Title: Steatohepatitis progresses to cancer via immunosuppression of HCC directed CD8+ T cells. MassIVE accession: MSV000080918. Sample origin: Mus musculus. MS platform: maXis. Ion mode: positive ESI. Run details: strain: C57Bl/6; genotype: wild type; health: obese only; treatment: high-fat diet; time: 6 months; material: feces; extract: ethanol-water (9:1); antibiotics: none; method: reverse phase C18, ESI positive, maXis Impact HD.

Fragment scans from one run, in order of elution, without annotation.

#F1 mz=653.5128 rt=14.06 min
masses: [236.129, 264.268, 311.147, 347.247, 589.461, 619.502, 632.745, 650.439, 650.944, 653.511]
heights: [3, 4, 3, 4, 8, 4, 3, 5, 4, 100]

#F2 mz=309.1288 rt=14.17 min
masses: [80.950, 90.978, 140.894, 183.983, 184.866, 235.138, 242.895, 264.138, 307.139, 309.131]
heights: [9, 11, 10, 10, 13, 15, 12, 10, 14, 100]

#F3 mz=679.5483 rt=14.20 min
masses: [307.265, 339.246, 423.394, 537.491, 612.515, 635.422, 676.593, 677.420, 677.513, 679.547]
heights: [3, 5, 3, 7, 3, 3, 3, 4, 4, 100]

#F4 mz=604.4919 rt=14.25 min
masses: [130.159, 142.934, 149.112, 230.021, 309.983, 348.248, 509.410, 565.441, 601.516, 604.489]
heights: [3, 2, 2, 2, 2, 3, 3, 2, 3, 100]

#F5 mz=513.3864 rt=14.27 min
masses: [101.071, 142.947, 143.088, 147.041, 148.041, 167.988, 216.919, 330.813, 468.354, 513.386]
heights: [8, 12, 14, 24, 9, 9, 7, 8, 9, 100]

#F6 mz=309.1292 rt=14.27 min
masses: [107.965, 172.206, 212.090, 294.124, 307.148, 307.245, 309.130]
heights: [11, 8, 5, 8, 7, 6, 100]

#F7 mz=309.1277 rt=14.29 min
masses: [90.977, 225.205, 237.234, 268.291, 275.162, 283.030, 288.122, 307.092, 307.274, 309.130]
heights: [16, 9, 7, 12, 8, 9, 7, 10, 10, 100]

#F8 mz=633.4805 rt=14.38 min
masses: [226.938, 264.275, 267.132, 435.051, 565.445, 631.405, 631.466, 631.521, 631.577, 633.481]
heights: [3, 3, 8, 3, 5, 3, 8, 14, 4, 100]

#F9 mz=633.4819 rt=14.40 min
masses: [241.113, 267.130, 269.152, 324.204, 565.453, 573.525, 630.538, 631.475, 631.536, 633.482]
heights: [5, 5, 3, 9, 5, 4, 4, 12, 9, 100]

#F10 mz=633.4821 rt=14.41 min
masses: [101.071, 241.114, 267.134, 268.134, 324.200, 325.207, 326.219, 631.463, 631.526, 633.480]
heights: [4, 4, 8, 4, 4, 4, 4, 8, 8, 100]

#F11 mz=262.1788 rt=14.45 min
masses: [90.975, 120.096, 134.998, 152.982, 161.094, 164.109, 165.109, 220.111, 220.135, 262.176]
heights: [10, 7, 13, 8, 8, 7, 10, 10, 9, 100]

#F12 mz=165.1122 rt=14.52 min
masses: [85.048, 109.078, 124.087, 127.977, 145.953, 147.085, 148.085, 148.106, 149.070, 165.111]
heights: [7, 8, 17, 6, 6, 5, 10, 8, 7, 100]
